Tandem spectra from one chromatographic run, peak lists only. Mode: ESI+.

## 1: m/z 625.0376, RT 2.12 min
BEGIN PEAKS
Mz:393.9710; relInt:2
Mz:475.9942; relInt:2
Mz:477.9896; relInt:4
Mz:540.0060; relInt:11
Mz:558.0171; relInt:4
Mz:622.0288; relInt:100
Mz:623.0320; relInt:19
END PEAKS

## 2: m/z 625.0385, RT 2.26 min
BEGIN PEAKS
Mz:393.9708; relInt:2
Mz:455.9875; relInt:3
Mz:475.9934; relInt:2
Mz:477.9891; relInt:4
Mz:540.0055; relInt:11
Mz:558.0164; relInt:4
Mz:622.0285; relInt:100
Mz:623.0311; relInt:20
END PEAKS

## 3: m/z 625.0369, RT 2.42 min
BEGIN PEAKS
Mz:393.9704; relInt:3
Mz:455.9887; relInt:2
Mz:475.9935; relInt:3
Mz:477.9891; relInt:5
Mz:540.0064; relInt:12
Mz:558.0168; relInt:4
Mz:622.0289; relInt:100
Mz:623.0317; relInt:20
END PEAKS

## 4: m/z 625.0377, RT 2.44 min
BEGIN PEAKS
Mz:393.9702; relInt:3
Mz:455.9882; relInt:3
Mz:475.9945; relInt:3
Mz:477.9900; relInt:5
Mz:540.0063; relInt:12
Mz:558.0165; relInt:4
Mz:622.0291; relInt:100
Mz:623.0319; relInt:19
END PEAKS

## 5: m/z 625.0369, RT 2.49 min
BEGIN PEAKS
Mz:393.9708; relInt:2
Mz:455.9875; relInt:2
Mz:475.9940; relInt:2
Mz:477.9893; relInt:4
Mz:540.0064; relInt:12
Mz:558.0171; relInt:4
Mz:622.0291; relInt:100
Mz:623.0318; relInt:19
END PEAKS

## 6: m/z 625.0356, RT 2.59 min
BEGIN PEAKS
Mz:393.9709; relInt:3
Mz:455.9875; relInt:2
Mz:475.9939; relInt:2
Mz:477.9892; relInt:4
Mz:540.0060; relInt:12
Mz:558.0167; relInt:4
Mz:622.0289; relInt:100
Mz:623.0318; relInt:19
END PEAKS

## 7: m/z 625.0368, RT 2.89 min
BEGIN PEAKS
Mz:393.9708; relInt:3
Mz:455.9870; relInt:2
Mz:475.9946; relInt:3
Mz:477.9895; relInt:4
Mz:540.0058; relInt:12
Mz:558.0165; relInt:4
Mz:622.0286; relInt:100
Mz:623.0314; relInt:19
END PEAKS

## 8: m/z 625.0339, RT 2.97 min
BEGIN PEAKS
Mz:393.9719; relInt:3
Mz:455.9872; relInt:2
Mz:475.9934; relInt:2
Mz:477.9897; relInt:5
Mz:540.0056; relInt:12
Mz:558.0173; relInt:4
Mz:622.0289; relInt:100
Mz:623.0317; relInt:20
END PEAKS

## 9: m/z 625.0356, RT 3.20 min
BEGIN PEAKS
Mz:393.9702; relInt:3
Mz:455.9872; relInt:2
Mz:475.9931; relInt:3
Mz:477.9882; relInt:4
Mz:540.0066; relInt:12
Mz:558.0168; relInt:3
Mz:622.0287; relInt:100
Mz:623.0319; relInt:19
END PEAKS

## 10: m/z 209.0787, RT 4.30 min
BEGIN PEAKS
Mz:105.0697; relInt:8
Mz:107.0474; relInt:6
Mz:109.0131; relInt:7
Mz:123.0133; relInt:6
Mz:136.0228; relInt:21
Mz:157.0172; relInt:5
Mz:165.9764; relInt:13
Mz:166.9855; relInt:100
Mz:167.9897; relInt:12
Mz:168.9813; relInt:5
Mz:179.9936; relInt:18
END PEAKS

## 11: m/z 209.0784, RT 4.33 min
BEGIN PEAKS
Mz:107.0491; relInt:6
Mz:115.0569; relInt:4
Mz:122.0080; relInt:5
Mz:136.0209; relInt:9
Mz:148.0197; relInt:5
Mz:165.9762; relInt:13
Mz:166.9856; relInt:100
Mz:167.9876; relInt:7
Mz:168.9804; relInt:9
Mz:179.9976; relInt:5
Mz:180.9997; relInt:5
END PEAKS

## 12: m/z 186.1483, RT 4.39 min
BEGIN PEAKS
Mz:88.0755; relInt:3
Mz:102.0323; relInt:4
Mz:108.0031; relInt:30
Mz:109.0096; relInt:3
Mz:122.0057; relInt:28
Mz:123.0105; relInt:3
Mz:124.0023; relInt:3
Mz:130.0398; relInt:5
Mz:132.9971; relInt:3
Mz:138.9679; relInt:9
Mz:165.9780; relInt:100
Mz:166.9805; relInt:12
Mz:167.9743; relInt:13
Mz:168.9779; relInt:2
Mz:183.9884; relInt:3
END PEAKS

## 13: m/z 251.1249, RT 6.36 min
BEGIN PEAKS
Mz:131.9770; relInt:4
Mz:136.0212; relInt:28
Mz:137.0237; relInt:4
Mz:151.0740; relInt:4
Mz:165.9745; relInt:3
Mz:166.9876; relInt:12
Mz:167.9920; relInt:13
Mz:179.9928; relInt:100
Mz:193.0831; relInt:5
Mz:207.9874; relInt:19
END PEAKS

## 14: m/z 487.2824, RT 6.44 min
BEGIN PEAKS
Mz:86.0953; relInt:3
Mz:104.1073; relInt:36
Mz:123.0422; relInt:6
Mz:146.9821; relInt:19
Mz:157.0158; relInt:3
Mz:181.0863; relInt:3
Mz:184.0728; relInt:4
Mz:195.0982; relInt:4
Mz:197.0756; relInt:3
Mz:209.0782; relInt:5
Mz:267.1187; relInt:3
Mz:283.1183; relInt:3
Mz:285.2424; relInt:20
Mz:286.2455; relInt:5
Mz:387.1940; relInt:3
Mz:431.2167; relInt:100
Mz:432.2185; relInt:9
Mz:450.2970; relInt:8
END PEAKS

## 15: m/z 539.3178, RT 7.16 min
BEGIN PEAKS
Mz:104.1061; relInt:3
Mz:123.0416; relInt:3
Mz:123.0794; relInt:2
Mz:137.0576; relInt:2
Mz:181.0818; relInt:3
Mz:184.0738; relInt:3
Mz:197.0765; relInt:2
Mz:209.0811; relInt:2
Mz:235.1278; relInt:2
Mz:237.1092; relInt:2
Mz:293.1331; relInt:2
Mz:295.1148; relInt:4
Mz:339.2849; relInt:2
Mz:377.2652; relInt:2
Mz:485.2664; relInt:6
Mz:537.3389; relInt:82
Mz:539.3198; relInt:100
END PEAKS

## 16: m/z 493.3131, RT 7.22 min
BEGIN PEAKS
Mz:104.1067; relInt:18
Mz:113.0616; relInt:3
Mz:123.0405; relInt:8
Mz:124.9993; relInt:4
Mz:137.0584; relInt:3
Mz:157.0175; relInt:4
Mz:163.0720; relInt:2
Mz:163.1112; relInt:3
Mz:184.0733; relInt:72
Mz:185.0761; relInt:4
Mz:189.0405; relInt:2
Mz:195.0999; relInt:3
Mz:209.0782; relInt:3
Mz:223.0952; relInt:2
Mz:251.1283; relInt:2
Mz:313.2723; relInt:2
Mz:478.3349; relInt:3
Mz:493.3130; relInt:100
END PEAKS

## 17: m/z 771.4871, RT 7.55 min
BEGIN PEAKS
Mz:123.0409; relInt:4
Mz:137.0567; relInt:2
Mz:139.0727; relInt:2
Mz:179.0667; relInt:4
Mz:195.1016; relInt:2
Mz:197.0769; relInt:2
Mz:209.0784; relInt:3
Mz:223.0915; relInt:2
Mz:235.1295; relInt:2
Mz:237.1140; relInt:3
Mz:251.1267; relInt:3
Mz:253.1059; relInt:4
Mz:267.1172; relInt:2
Mz:339.1386; relInt:2
Mz:381.1897; relInt:2
Mz:385.1832; relInt:3
Mz:399.1933; relInt:2
Mz:771.4864; relInt:100
END PEAKS

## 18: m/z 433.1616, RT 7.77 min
BEGIN PEAKS
Mz:109.0665; relInt:5
Mz:123.0401; relInt:6
Mz:123.0797; relInt:5
Mz:136.0752; relInt:6
Mz:137.0563; relInt:3
Mz:164.0719; relInt:18
Mz:192.1370; relInt:28
Mz:193.1444; relInt:9
Mz:209.0780; relInt:5
Mz:210.1123; relInt:57
Mz:220.1342; relInt:100
Mz:221.1357; relInt:15
Mz:223.1010; relInt:4
Mz:238.1433; relInt:35
Mz:239.1467; relInt:7
Mz:266.1743; relInt:7
Mz:267.1827; relInt:43
Mz:268.1880; relInt:4
END PEAKS

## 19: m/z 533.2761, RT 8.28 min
BEGIN PEAKS
Mz:97.0628; relInt:3
Mz:123.0419; relInt:14
Mz:137.0580; relInt:5
Mz:137.0984; relInt:4
Mz:181.0788; relInt:3
Mz:197.0796; relInt:11
Mz:211.0904; relInt:3
Mz:237.1092; relInt:3
Mz:249.1111; relInt:4
Mz:255.1200; relInt:4
Mz:267.1201; relInt:3
Mz:271.1132; relInt:4
Mz:307.1109; relInt:7
Mz:363.1736; relInt:13
Mz:419.2359; relInt:4
Mz:433.1523; relInt:5
Mz:475.3029; relInt:4
Mz:533.2789; relInt:100
END PEAKS

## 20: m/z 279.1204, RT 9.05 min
BEGIN PEAKS
Mz:123.0811; relInt:5
Mz:133.1002; relInt:5
Mz:149.0202; relInt:4
Mz:157.0170; relInt:5
Mz:167.0682; relInt:4
Mz:167.9933; relInt:100
Mz:169.9930; relInt:6
Mz:173.0509; relInt:5
Mz:201.0474; relInt:15
Mz:219.0611; relInt:4
Mz:221.1161; relInt:6
Mz:277.1075; relInt:6
Mz:277.1400; relInt:8
Mz:277.1764; relInt:12
Mz:279.1221; relInt:15
END PEAKS

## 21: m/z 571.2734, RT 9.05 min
BEGIN PEAKS
Mz:123.0418; relInt:52
Mz:137.0564; relInt:23
Mz:181.0830; relInt:32
Mz:193.0837; relInt:22
Mz:195.0987; relInt:16
Mz:197.0769; relInt:30
Mz:209.0801; relInt:30
Mz:235.1332; relInt:17
Mz:237.1095; relInt:34
Mz:253.1060; relInt:18
Mz:267.1201; relInt:27
Mz:284.2963; relInt:100
Mz:285.2986; relInt:43
Mz:311.1474; relInt:21
Mz:325.1617; relInt:17
Mz:327.1431; relInt:19
Mz:329.1544; relInt:23
Mz:341.1573; relInt:18
END PEAKS

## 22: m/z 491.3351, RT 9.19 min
BEGIN PEAKS
Mz:107.0873; relInt:3
Mz:111.0804; relInt:3
Mz:123.0411; relInt:4
Mz:137.0576; relInt:4
Mz:142.0866; relInt:4
Mz:153.0927; relInt:3
Mz:167.9937; relInt:17
Mz:168.9969; relInt:3
Mz:179.1048; relInt:2
Mz:180.0757; relInt:5
Mz:183.1016; relInt:6
Mz:195.1032; relInt:4
Mz:199.1344; relInt:4
Mz:263.1255; relInt:100
Mz:264.1290; relInt:18
Mz:265.1341; relInt:3
Mz:489.3894; relInt:9
Mz:491.3333; relInt:63
END PEAKS

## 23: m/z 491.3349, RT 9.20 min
BEGIN PEAKS
Mz:111.0806; relInt:3
Mz:123.0415; relInt:5
Mz:123.0801; relInt:3
Mz:137.0581; relInt:4
Mz:142.0852; relInt:3
Mz:153.0896; relInt:3
Mz:167.9935; relInt:15
Mz:180.0752; relInt:5
Mz:183.1032; relInt:6
Mz:195.1019; relInt:5
Mz:197.0786; relInt:4
Mz:207.0994; relInt:3
Mz:209.0807; relInt:3
Mz:263.1252; relInt:100
Mz:264.1284; relInt:17
Mz:267.1187; relInt:3
Mz:489.3923; relInt:8
Mz:491.3343; relInt:45
END PEAKS

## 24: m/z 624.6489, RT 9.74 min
BEGIN PEAKS
Mz:312.3262; relInt:41
Mz:313.3298; relInt:9
Mz:393.9715; relInt:3
Mz:413.9774; relInt:2
Mz:415.9734; relInt:2
Mz:455.9881; relInt:2
Mz:475.9946; relInt:2
Mz:477.9890; relInt:5
Mz:540.0056; relInt:13
Mz:558.0166; relInt:4
Mz:622.0289; relInt:100
Mz:623.0325; relInt:19
END PEAKS

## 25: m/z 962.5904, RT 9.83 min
BEGIN PEAKS
Mz:123.0401; relInt:2
Mz:123.0800; relInt:2
Mz:137.0569; relInt:2
Mz:193.0853; relInt:1
Mz:195.0990; relInt:3
Mz:197.0788; relInt:2
Mz:209.0779; relInt:1
Mz:211.0953; relInt:2
Mz:235.1299; relInt:1
Mz:267.1200; relInt:1
Mz:499.2516; relInt:1
Mz:681.3475; relInt:7
Mz:682.3571; relInt:2
Mz:683.3600; relInt:7
Mz:684.3658; relInt:3
Mz:799.5333; relInt:2
Mz:800.5306; relInt:1
Mz:962.5899; relInt:100
END PEAKS

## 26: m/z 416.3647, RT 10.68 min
BEGIN PEAKS
Mz:123.0800; relInt:4
Mz:137.0589; relInt:2
Mz:150.0675; relInt:23
Mz:151.0750; relInt:100
Mz:152.0807; relInt:17
Mz:153.0541; relInt:2
Mz:163.0760; relInt:3
Mz:164.0828; relInt:4
Mz:177.0909; relInt:6
Mz:191.1067; relInt:23
Mz:192.1093; relInt:4
Mz:205.1223; relInt:4
Mz:416.3648; relInt:30
END PEAKS

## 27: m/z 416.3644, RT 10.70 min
BEGIN PEAKS
Mz:122.0719; relInt:3
Mz:123.0799; relInt:5
Mz:150.0675; relInt:19
Mz:151.0750; relInt:100
Mz:152.0799; relInt:15
Mz:164.0827; relInt:3
Mz:177.0904; relInt:6
Mz:191.1069; relInt:19
Mz:192.1099; relInt:3
Mz:205.1221; relInt:3
Mz:416.3653; relInt:24
END PEAKS

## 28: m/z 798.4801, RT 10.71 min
BEGIN PEAKS
Mz:123.0418; relInt:4
Mz:137.0575; relInt:3
Mz:167.9936; relInt:100
Mz:168.9967; relInt:9
Mz:169.9903; relInt:9
Mz:209.0791; relInt:3
Mz:259.2032; relInt:4
Mz:277.2147; relInt:4
Mz:335.2607; relInt:5
Mz:337.2742; relInt:11
Mz:351.2490; relInt:3
Mz:416.3639; relInt:3
Mz:521.3068; relInt:6
Mz:613.4802; relInt:3
Mz:780.4674; relInt:21
Mz:781.4708; relInt:13
Mz:782.4749; relInt:4
Mz:798.4811; relInt:20
END PEAKS

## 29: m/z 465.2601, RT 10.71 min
BEGIN PEAKS
Mz:123.0418; relInt:18
Mz:123.0811; relInt:12
Mz:134.0697; relInt:7
Mz:179.1030; relInt:9
Mz:181.0851; relInt:10
Mz:193.0820; relInt:8
Mz:207.0970; relInt:9
Mz:209.0775; relInt:8
Mz:210.1017; relInt:30
Mz:211.1085; relInt:15
Mz:212.1177; relInt:8
Mz:235.1314; relInt:9
Mz:237.1087; relInt:12
Mz:254.1544; relInt:14
Mz:277.1398; relInt:7
Mz:407.1902; relInt:8
Mz:463.3004; relInt:11
Mz:465.2628; relInt:100
END PEAKS

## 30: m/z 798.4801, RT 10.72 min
BEGIN PEAKS
Mz:109.1010; relInt:2
Mz:167.9935; relInt:100
Mz:168.9956; relInt:11
Mz:169.9893; relInt:9
Mz:259.2066; relInt:4
Mz:277.2159; relInt:4
Mz:333.2403; relInt:2
Mz:335.2585; relInt:3
Mz:337.2742; relInt:11
Mz:351.2518; relInt:3
Mz:521.3089; relInt:2
Mz:613.4820; relInt:3
Mz:780.4680; relInt:18
Mz:781.4719; relInt:10
Mz:782.4727; relInt:3
Mz:798.4797; relInt:16
END PEAKS

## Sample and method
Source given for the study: food metagenome
MS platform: maXis
Preparation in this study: Ethanol extraction; C18 reversed-phase UHPLC; Bruker maXis Impact QTOF, positive polarity, LC-MS and LC-MS/MS.
Study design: Untargeted metabolomics of food samples from an Amazonian community along an urbanization gradient, compared with foods from a New York setting. Foods were extracted in ethanol and profiled by LC-MS/MS; no intervention design.
This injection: method: C18 RP-UHPLC, maXis Impact, positive mode; extract: ethanol; setting: Amazon food; food: Rice; material: food
Dataset: UrbanizationGradient Foods
